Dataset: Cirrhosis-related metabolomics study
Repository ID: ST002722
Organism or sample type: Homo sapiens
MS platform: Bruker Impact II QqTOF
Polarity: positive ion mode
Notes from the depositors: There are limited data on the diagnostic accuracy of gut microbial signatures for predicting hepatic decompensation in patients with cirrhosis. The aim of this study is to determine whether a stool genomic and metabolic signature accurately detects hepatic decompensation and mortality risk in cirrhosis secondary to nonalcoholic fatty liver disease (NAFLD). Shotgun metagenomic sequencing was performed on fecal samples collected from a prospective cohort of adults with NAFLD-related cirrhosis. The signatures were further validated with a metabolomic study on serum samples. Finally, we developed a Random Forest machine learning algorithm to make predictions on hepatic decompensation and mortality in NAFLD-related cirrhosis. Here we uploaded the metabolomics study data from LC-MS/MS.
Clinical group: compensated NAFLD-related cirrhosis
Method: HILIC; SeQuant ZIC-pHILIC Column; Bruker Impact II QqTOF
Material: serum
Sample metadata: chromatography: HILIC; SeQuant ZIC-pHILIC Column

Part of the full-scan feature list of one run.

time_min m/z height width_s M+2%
4.34 663.463 1.0e3 24 -
4.34 699.658 9.7e2 59 -
4.34 730.516 9.6e2 24 -
4.34 770.529 9.5e2 38 -
4.34 668.134 9.4e2 30 -
4.34 687.316 9.3e2 35 -
4.34 850.196 9.3e2 29 -
4.34 728.678 9.2e2 59 -
4.34 833.379 9.1e2 65 -
4.34 716.834 9.0e2 41 -
4.34 858.999 8.4e2 24 -
4.34 742.915 8.3e2 27 -
4.34 694.815 7.9e2 33 -
4.34 740.114 7.6e2 26 -
4.34 721.338 7.3e2 38 -
4.39 675.546 1.8e3 9 -
4.39 786.547 1.7e3 65 -
4.39 797.955 1.6e3 79 -
4.39 733.680 1.4e3 74 -
4.39 794.954 1.4e3 62 -
4.39 402.233 1.4e3 21 -
4.39 830.169 1.3e3 18 -
4.39 701.989 1.2e3 15 -
4.39 716.668 1.2e3 18 -
4.39 697.156 1.1e3 65 -
4.39 835.980 1.1e3 65 -
4.39 184.061 1.1e3 35 -
4.39 709.330 1.1e3 41 -
4.39 722.502 9.7e2 38 -
4.39 704.164 9.6e2 53 -
4.39 897.626 9.4e2 50 -
4.39 706.996 9.2e2 88 -
4.39 692.320 8.8e2 77 -
4.39 680.145 8.1e2 44 -
4.39 685.148 7.9e2 18 -
4.39 740.854 7.8e2 32 -
4.44 542.323 2.5e3 21 -
4.44 154.050 2.1e3 15 -
4.44 714.003 8.1e2 53 -
4.44 753.022 7.5e2 41 -
